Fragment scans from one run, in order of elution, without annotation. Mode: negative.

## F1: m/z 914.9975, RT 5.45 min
59.0173 36
141.0186 100
223.0192 14
305.0203 21
305.0399 14
386.9994 7
387.0271 7
469.0190 14
526.9666 14
608.9774 14
668.9338 7
690.9500 7
690.9759 14
712.9512 7
712.9850 14
713.9683 7
750.9404 7
772.9786 7
794.9471 7

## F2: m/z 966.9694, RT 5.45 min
141.0153 100
223.0276 23
305.0252 12
387.0243 35
638.9216 12
638.9394 12
661.0455 12
661.0853 12
720.1051 12
720.9538 35
743.0561 23
743.0753 12
762.9672 12
786.9093 12
802.9381 57
802.9740 57
802.9979 12
803.9498 12
884.8876 12
884.9252 35
884.9420 12
884.9796 23
885.9496 12
922.8892 12

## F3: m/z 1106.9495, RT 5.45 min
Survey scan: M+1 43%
141.0203 30
305.0056 8
305.0277 15
387.0271 15
469.0038 8
696.9688 8
762.9440 23
778.9241 15
778.9908 15
779.0339 8
779.0653 8
844.8931 8
844.9666 30
844.9993 8
845.9758 8
860.9259 15
860.9960 23
884.9462 8
926.9617 38
927.9673 15
942.8409 8
942.9186 44
943.0222 15
943.9113 8
1008.9513 56
1024.9436 100
1047.0458 15
1106.9503 15

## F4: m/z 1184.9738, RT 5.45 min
141.0120 73
223.0171 29
305.0228 44
387.0188 29
387.0381 29
469.0220 44
528.9910 29
551.0404 29
610.9694 29
610.9902 29
692.9792 29
715.0200 29
774.9761 29
775.0074 29
856.9889 100
938.9102 44
938.9791 58
939.0350 58
960.9665 44
1020.9080 73
1020.9528 83
1021.0381 58
1042.9486 58
1042.9985 44
1062.9603 44
1064.9174 44
1102.9755 58
1124.9845 58

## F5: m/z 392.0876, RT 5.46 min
146.0825 100
228.0902 25
311.0648 25

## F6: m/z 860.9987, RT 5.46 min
141.0203 31
223.0192 13
246.9837 6
305.0228 31
328.9831 25
345.0082 6
367.0594 6
368.9786 6
387.0160 6
410.9745 35
450.9561 6
450.9799 19
492.9804 13
492.9929 25
516.9508 6
532.9769 56
533.0093 25
574.9912 31
575.9890 13
598.9597 19
614.9806 100
656.9803 19
680.9548 19
696.9836 51
762.9750 13
778.9712 19
779.0026 31
780.0029 13

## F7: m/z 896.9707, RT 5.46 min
141.0170 37
223.0087 12
305.0252 49
307.0187 12
328.9729 12
387.0132 24
387.0409 24
388.0118 12
388.0284 12
389.0310 37
410.9858 12
469.0190 24
470.0207 12
471.0417 12
485.0291 12
486.9775 37
532.9866 24
551.0140 12
551.0305 24
552.0403 24
553.0411 24
568.9758 61
633.0428 24
650.9794 96
716.9413 24
732.9520 24
732.9786 100
814.9796 37

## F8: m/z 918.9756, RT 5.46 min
141.0153 9
223.0087 3
305.0203 6
328.9780 9
328.9882 3
387.0271 12
395.7613 3
410.9830 35
469.0311 9
492.9960 36
508.9408 6
531.0646 9
551.0338 9
574.9946 63
590.9705 12
633.0323 9
656.9839 100
672.9630 24
715.0500 9
738.9863 46
739.9760 6
740.0065 6
754.9697 30
755.9854 6
797.0641 6
820.9876 9
821.0198 18
836.9840 12

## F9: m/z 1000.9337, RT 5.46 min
129.1535 3
141.0203 12
223.0150 3
305.0081 3
305.0302 6
328.9806 6
387.0215 6
410.9631 3
410.9973 9
492.9461 3
492.9836 9
551.0239 6
574.9946 44
575.0148 16
590.9261 3
590.9602 12
656.9983 60
672.9739 22
715.0388 9
738.9977 100
740.0180 6
754.9735 26
821.0117 49
836.9759 27
902.9565 6
902.9819 12
918.9406 9
918.9875 16

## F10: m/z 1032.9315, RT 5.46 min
141.0170 40
223.0150 10
305.0130 10
328.9755 10
387.0215 10
410.9915 10
469.0281 10
492.9648 10
574.9946 10
656.9767 10
672.9702 10
704.8665 10
738.9519 10
738.9749 20
738.9940 40
739.0092 30
754.9581 10
786.9172 50
786.9487 20
808.9736 10
821.0198 20
836.9881 30
868.9097 100
868.9801 40
869.9207 10
950.9135 92
951.8669 10

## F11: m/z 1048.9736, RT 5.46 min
141.0136 31
141.0237 31
223.0213 15
305.0179 15
387.0105 15
556.9406 15
557.0665 15
633.0323 15
656.9695 15
720.9424 15
739.0245 31
762.9828 15
786.9211 15
802.9381 46
803.9538 31
825.0711 15
844.9094 15
868.9263 46
868.9553 15
884.9420 61
884.9462 15
884.9587 76
906.9891 15
950.9568 31
966.8908 31
966.9301 61
966.9608 100
1048.9653 46

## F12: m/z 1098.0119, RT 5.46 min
59.0129 25
141.0153 75
141.0253 50
154.9895 25
223.0234 50
305.0179 25
387.0077 25
551.0206 25
633.0075 25
633.0394 25
688.0721 25
715.0350 50
762.9478 25
770.0475 25
797.0165 25
836.9597 25
844.9503 50
845.9880 25
852.0189 25
853.0363 25
918.9279 25
926.9232 50
926.9617 100
927.0045 25
934.0641 50
1008.9201 50
1008.9558 50
1008.9960 50

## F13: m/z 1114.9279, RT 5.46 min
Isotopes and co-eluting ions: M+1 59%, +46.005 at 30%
141.0170 48
141.0237 10
223.0213 10
305.0252 10
387.0298 19
388.0229 10
469.0129 10
469.0372 10
535.3671 10
633.0181 10
704.9336 19
715.0425 10
786.8857 10
868.9056 38
868.9429 19
869.1127 10
926.9232 10
926.9703 10
950.8484 10
950.8831 19
950.9178 68
950.9785 10
991.9249 10
1032.8447 10
1032.9349 100
1033.3866 10
1033.8790 10
1114.9355 50

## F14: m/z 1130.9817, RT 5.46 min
141.0153 80
223.0213 20
305.0130 20
387.0105 20
469.0342 20
638.9465 20
720.9500 40
743.0944 20
802.9581 20
844.9666 20
868.9097 40
884.9545 40
884.9880 20
907.0907 20
926.9745 20
950.8615 20
950.9265 40
950.9525 40
966.8602 20
966.8995 20
966.9345 100
1008.9603 20
1032.9260 40
1048.8971 40
1048.9426 80
1048.9927 80
1130.9685 80
1130.9968 80

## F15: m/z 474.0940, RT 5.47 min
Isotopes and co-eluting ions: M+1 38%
141.0235 67
143.9908 33
146.0535 33
146.0824 67
228.0921 100
311.0720 33

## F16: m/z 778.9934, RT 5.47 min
59.0118 5
141.0202 24
223.0127 5
246.9659 5
286.9590 9
305.0176 5
305.0348 5
328.9777 19
329.9775 5
368.9783 19
410.9798 46
434.9337 9
450.9825 35
492.9862 14
516.9536 14
516.9695 5
532.9698 100
533.9727 5
574.9806 9
574.9907 5
596.9697 5
598.9385 9
598.9626 5
598.9763 5
614.9904 47
615.9595 5
616.0014 14
680.9798 9

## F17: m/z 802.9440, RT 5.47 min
141.0135 40
393.0680 20
410.9655 20
410.9826 40
450.9825 40
474.9407 20
474.9682 20
475.0632 20
497.0441 40
516.9440 60
516.9631 20
532.9731 40
532.9861 40
533.0120 20
556.9467 80
556.9599 40
557.1091 20
579.0681 20
598.9454 40
598.9694 20
638.9495 100
638.9743 60
639.9373 20
696.9941 20
720.9078 20
720.9418 60

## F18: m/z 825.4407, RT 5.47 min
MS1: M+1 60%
305.0200 50
328.9854 50
498.0565 50
516.9567 100
810.4523 50

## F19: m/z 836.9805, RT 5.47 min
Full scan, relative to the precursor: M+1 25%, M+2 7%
141.0135 5
305.0274 5
328.9803 12
387.0239 7
410.9911 81
426.9676 5
448.0599 5
469.0368 5
492.9987 40
508.9562 10
531.0577 7
574.9940 100
575.9885 5
590.9494 10
613.0789 5
656.9832 73
672.9368 5
672.9623 20
738.9971 7
754.9612 7
825.4498 7

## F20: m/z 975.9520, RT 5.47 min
141.0152 60
246.9813 20
305.0249 40
328.9803 20
387.0294 60
410.9911 80
469.0003 20
469.0307 60
485.0224 20
493.0018 60
551.0003 60
551.0300 80
567.0096 40
574.9873 60
575.0042 20
590.9767 40
633.0317 100
646.9946 20
648.0101 20
649.0013 20
649.0228 20
657.0048 40
714.0390 20
715.0306 60
731.0125 40
797.0396 40
797.0634 40
825.4498 40

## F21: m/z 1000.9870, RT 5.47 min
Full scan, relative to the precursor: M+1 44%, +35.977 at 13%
141.0168 11
387.0239 8
410.9911 8
469.0276 11
492.9706 8
493.0049 4
551.0234 8
574.9940 22
632.9999 8
656.9868 61
657.9741 8
672.9732 34
738.9856 100
739.9600 8
739.9943 8
754.9767 47
820.9465 8
821.0190 66
822.0219 8
836.9711 49
837.0036 30
837.9998 11
902.9684 11
902.9979 11
903.0233 8
903.9905 8
918.9611 15
918.9866 15

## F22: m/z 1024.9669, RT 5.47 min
59.0107 14
141.0152 21
223.0127 14
387.0239 21
598.9557 14
680.9358 34
696.9495 14
696.9681 21
697.0052 27
762.9200 27
762.9549 34
763.0054 14
778.9509 27
778.9861 44
821.0070 14
844.9576 60
844.9904 100
845.9627 21
860.9086 14
860.9869 73
861.0281 14
926.9181 21
926.9523 45
926.9993 27
942.9091 27
942.9565 34
942.9824 34
1008.9459 21

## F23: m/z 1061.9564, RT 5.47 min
141.0152 100
305.0225 33
305.0446 16
387.0267 16
469.0246 16
551.0366 16
633.0140 16
680.9248 16
680.9432 16
716.0341 16
718.0132 16
732.9817 16
733.9825 16
734.0054 16
762.9626 16
778.9783 16
800.0573 33
815.9819 33
816.0020 16
844.9250 16
844.9576 33
860.9786 16
897.9044 16
897.9592 16
898.0350 16
926.9780 16
938.9739 16
980.0025 33

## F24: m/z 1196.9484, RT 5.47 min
141.0152 14
305.0127 7
387.0129 7
868.9047 14
950.8779 21
950.9343 34
1032.9115 72
1032.9927 7
1033.9368 14
1073.9595 7
1114.8453 7
1114.9158 100
1115.0471 7
1115.8965 7
1115.9387 7
1115.9669 7
1196.9437 73

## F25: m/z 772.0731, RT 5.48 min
116.9737 18
141.0152 37
198.9788 18
223.0169 37
280.0789 37
280.9755 73
305.0176 92
362.0769 73
362.9035 18
362.9651 37
362.9785 100
362.9972 18
387.0267 37
434.9366 18
434.9660 37
444.0743 55
444.9809 92
444.9957 18
466.0229 18
469.0185 18
469.0368 18
516.9503 18
526.0762 18
526.9823 18
609.0046 18
757.8674 18

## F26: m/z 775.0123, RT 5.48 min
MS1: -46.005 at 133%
141.0152 50
280.9661 50
282.9599 25
305.0176 50
362.0796 50
362.9812 100
364.9783 75
364.9971 25
365.0266 25
444.0743 25
446.9690 75
448.0480 25
526.9726 25
528.9744 25
529.0164 25
530.0414 25
548.9440 25
548.9803 25
550.9343 25
570.9478 25
610.9897 25
630.9475 25
630.9722 75
632.9327 25

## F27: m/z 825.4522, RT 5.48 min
141.0185 8
141.0269 4
223.0127 4
334.0433 4
498.0533 8
822.8519 4
825.4417 100

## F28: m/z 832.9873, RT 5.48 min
59.0140 14
141.0185 100
223.0190 28
305.0200 7
334.0407 7
387.0294 14
492.9925 14
526.9791 21
526.9952 14
608.9803 28
608.9942 7
690.9531 7
704.8994 7
712.9730 7
825.4094 21
825.4336 21
825.4780 14
826.4109 7
826.4432 7

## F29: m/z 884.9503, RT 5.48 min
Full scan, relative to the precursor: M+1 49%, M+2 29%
59.0150 20
141.0118 80
141.0219 40
223.0253 20
305.0102 20
497.0754 20
556.9500 20
557.0892 20
579.0377 40
579.0782 20
622.9189 40
638.9317 100
638.9601 60
661.0377 40
661.0774 80
680.9505 20
720.9342 80
720.9871 40
721.9419 60
786.9322 20
802.9692 80
802.9971 40
825.4013 40
825.4619 40

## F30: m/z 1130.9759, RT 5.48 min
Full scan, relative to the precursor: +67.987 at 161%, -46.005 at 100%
51.9932 9
59.0118 9
141.0118 34
223.0148 9
305.0078 9
387.0156 9
551.0596 9
609.9620 9
638.9246 17
638.9601 17
802.9334 17
868.9255 17
884.9620 26
884.9829 17
950.9343 34
966.8943 34
966.9205 43
966.9773 92
1008.9816 17
1032.8799 17
1032.9430 34
1048.8824 26
1048.9143 34
1048.9734 100
1049.9430 17
1049.9840 17
1071.0237 17
1130.9674 26

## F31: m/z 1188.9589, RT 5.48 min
141.0202 25
223.0190 6
305.0200 13
387.0046 6
680.9432 13
762.9587 13
844.9332 13
844.9822 32
860.9250 13
926.9395 25
926.9651 52
926.9865 32
942.9263 19
965.0295 13
1008.9682 48
1009.0084 32
1009.0307 13
1024.9292 67
1025.9506 13
1026.0811 13
1090.9674 100
1091.0416 13
1106.8511 13
1106.9352 71
1106.9913 25
1107.0427 13
1107.9406 13
1129.0828 13

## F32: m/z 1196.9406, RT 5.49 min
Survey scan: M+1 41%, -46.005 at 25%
141.0168 16
171.0209 4
223.0253 4
305.0053 4
305.0225 8
387.0156 4
469.0307 4
641.2496 4
868.8840 4
868.9130 4
950.8996 12
950.9213 20
951.9224 4
1024.9022 4
1024.9337 4
1032.9294 44
1032.9836 20
1032.9972 8
1033.8374 4
1033.9277 4
1073.9181 8
1090.9349 4
1106.9633 4
1111.4231 4
1114.9532 76
1155.9264 8
1155.9598 8
1196.9534 100

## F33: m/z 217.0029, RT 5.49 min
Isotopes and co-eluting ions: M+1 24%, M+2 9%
45.0012 5
56.9968 11
59.0172 36
75.0119 100
112.9901 5
117.0162 5
129.0304 5
135.0330 16
156.9829 5

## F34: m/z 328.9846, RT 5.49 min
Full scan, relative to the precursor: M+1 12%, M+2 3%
59.0150 83
141.0185 100
164.9782 8
246.9747 5
246.9879 5

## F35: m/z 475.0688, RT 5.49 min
59.0161 40
141.0152 60
146.0858 40
147.0179 20
148.0402 40
164.9764 40
229.0842 40
230.0380 40
248.9905 20
267.0717 40
277.0816 40
287.0542 20
310.9183 20
311.0744 80
311.0893 20
333.0501 100

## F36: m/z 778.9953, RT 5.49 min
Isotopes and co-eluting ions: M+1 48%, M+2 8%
59.0086 4
141.0168 20
305.0200 16
328.9802 20
368.9675 12
368.9836 20
387.0128 4
410.9854 40
434.9396 8
434.9630 8
450.9377 8
450.9735 16
451.9767 4
492.9768 12
493.0018 8
516.9535 16
532.9828 100
555.0216 4
574.9637 8
574.9839 8
597.0760 4
598.9522 20
598.9901 4
614.9834 68
615.9839 4
680.9504 8
696.9755 12
762.9859 8

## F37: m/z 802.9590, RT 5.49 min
59.0150 25
141.0152 75
229.0821 25
387.0045 25
393.0652 25
411.9888 25
415.0662 50
434.9396 25
445.1231 25
450.9646 25
474.0714 25
474.9560 50
475.0999 25
497.0347 50
497.0566 75
519.0290 25
532.9796 50
556.9267 75
556.9565 25
557.1124 25
579.0444 100
579.0714 50
638.9103 50
638.9316 75
638.9529 50
638.9743 75
661.0521 50
720.8813 50

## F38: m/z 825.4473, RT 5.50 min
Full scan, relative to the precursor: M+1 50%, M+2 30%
141.0135 4
387.0184 2
416.0458 2
475.0815 2
497.0472 2
498.0502 2
579.0477 2
580.0693 4
598.9488 2
638.9565 2
661.0593 2
825.4537 100

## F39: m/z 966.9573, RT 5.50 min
141.0185 33
223.0148 11
305.0127 22
497.0566 11
556.9267 11
638.9246 22
638.9672 22
639.0915 11
680.9724 11
704.9291 11
720.9304 44
743.0247 11
743.0668 33
762.9316 11
762.9587 22
763.0053 22
786.9164 22
802.8936 33
802.9652 99
803.0050 11
803.9370 22
825.0057 11
825.4376 100
825.4619 55
844.9658 22
884.9034 33
884.9285 33
884.9620 55

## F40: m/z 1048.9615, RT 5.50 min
59.0118 20
141.0202 80
223.0253 40
305.0078 40
387.0239 20
601.0276 20
638.9281 20
720.9644 40
762.9703 40
786.9243 40
802.8816 20
802.9453 80
802.9652 60
824.9734 20
825.0662 20
825.4537 60
844.9290 20
868.8923 40
868.9378 40
884.9369 100
884.9787 60
950.9255 40
966.8898 60
966.9554 80
966.9904 80
967.0253 40
967.8819 40
1048.9552 40

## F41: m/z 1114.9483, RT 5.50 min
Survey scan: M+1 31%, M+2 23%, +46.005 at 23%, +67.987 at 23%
141.0185 27
305.0200 16
387.0267 5
623.0626 5
704.8881 5
786.8691 5
825.4336 5
868.9130 22
868.9378 16
950.9169 44
950.9861 11
951.9224 11
951.9918 11
1032.9611 100
1033.0062 11
1033.9142 22
1073.8904 11
1073.9410 5
1074.4568 5

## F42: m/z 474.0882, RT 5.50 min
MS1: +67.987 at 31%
59.0107 14
61.9854 14
88.0375 27
128.0363 14
130.0491 14
141.0185 54
142.0164 14
146.0858 68
170.0465 41
204.9755 27
212.0545 27
212.0995 27
228.0794 100
228.1006 27
247.9804 14
311.0645 14
333.0475 27

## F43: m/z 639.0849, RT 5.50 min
141.0135 50
142.0248 25
228.0794 25
229.0863 25
230.0401 25
246.9769 25
286.9709 50
286.9804 50
310.9208 25
311.0075 25
311.0546 25
328.9624 25
329.9903 25
333.0399 100
333.0501 50
352.9534 25
368.9729 50
392.9343 50
393.0680 100
394.0381 25
410.9826 50
415.0404 100
431.1500 25
434.9396 25
434.9572 25
474.9284 50
497.0535 75
516.9471 50

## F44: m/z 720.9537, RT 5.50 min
59.0129 20
141.0135 80
142.0198 20
223.0148 20
229.0842 20
230.0465 20
306.0196 20
310.0815 20
333.0399 20
392.9259 20
393.0596 20
393.0847 60
394.0492 20
410.9826 20
415.0490 80
434.9484 80
474.9284 40
474.9651 40
475.0785 20
497.0378 80
497.0660 40
498.0533 20
516.9279 20
556.9234 60
556.9466 100
556.9698 40
579.0477 40
638.9459 60

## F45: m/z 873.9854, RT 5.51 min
59.0118 35
141.0202 100
223.0232 71
305.0249 53
628.0214 18
709.9559 18
709.9933 18

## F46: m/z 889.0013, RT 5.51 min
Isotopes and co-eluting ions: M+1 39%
141.0152 75
223.0316 25
305.0249 25
396.9610 50
410.9826 25
463.0065 25
478.9576 25
478.9822 25
492.9831 50
560.9863 100
567.0162 25
574.9637 25
575.0075 50
582.9631 25
640.9578 25
642.9728 75
656.9904 75
657.0192 50
708.8967 25
724.9351 25
724.9805 75
738.9626 25
738.9932 25
807.0077 25

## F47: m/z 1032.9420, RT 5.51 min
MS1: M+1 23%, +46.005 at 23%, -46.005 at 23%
59.0118 11
141.0185 34
223.0169 11
305.0151 11
541.0451 11
622.0565 11
642.9693 11
704.8807 11
704.9067 11
704.9404 11
786.9243 57
852.9164 11
868.8716 23
868.9088 57
868.9669 11
869.9073 11
869.9695 11
891.0040 11
911.0086 11
947.9900 11
950.9125 100
950.9645 34
951.0035 11
951.9267 11
973.4329 11
991.9638 11
1032.9475 46

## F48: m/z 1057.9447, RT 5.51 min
59.0096 9
141.0202 100
223.0211 18
305.0298 18
387.0267 44
469.0367 18
551.0134 18
566.0029 9
633.0210 18
633.0458 44
715.0418 35
715.0643 18
730.0060 18
731.0124 18
762.9897 18
797.0236 26
811.9290 18
811.9770 26
812.0691 26
844.9413 18
893.8795 18
893.9551 26
894.0349 18
894.0601 18
975.8676 18
975.9246 35
975.9817 18
976.0168 18

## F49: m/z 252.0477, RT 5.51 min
59.0150 9
88.0401 100

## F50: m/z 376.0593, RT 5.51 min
59.0140 10
108.0082 4
130.0491 100
130.0908 10
141.0135 6
145.9652 4
211.0041 4
211.9972 4
212.0545 48
212.0872 4

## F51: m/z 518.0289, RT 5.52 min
108.0126 24
130.0475 26
130.0876 5
141.0168 100
190.0141 82
212.0545 5
223.0232 8
272.0177 5

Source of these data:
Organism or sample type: Homo sapiens
Acquired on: ABI Sciex 6600 TripleTOF
Preparation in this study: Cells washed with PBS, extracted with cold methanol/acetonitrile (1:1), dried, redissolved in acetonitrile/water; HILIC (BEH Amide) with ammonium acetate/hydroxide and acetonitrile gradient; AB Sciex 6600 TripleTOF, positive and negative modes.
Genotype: circLARP2 knockout
Strain: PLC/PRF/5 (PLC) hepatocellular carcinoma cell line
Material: Cultured cells
Sample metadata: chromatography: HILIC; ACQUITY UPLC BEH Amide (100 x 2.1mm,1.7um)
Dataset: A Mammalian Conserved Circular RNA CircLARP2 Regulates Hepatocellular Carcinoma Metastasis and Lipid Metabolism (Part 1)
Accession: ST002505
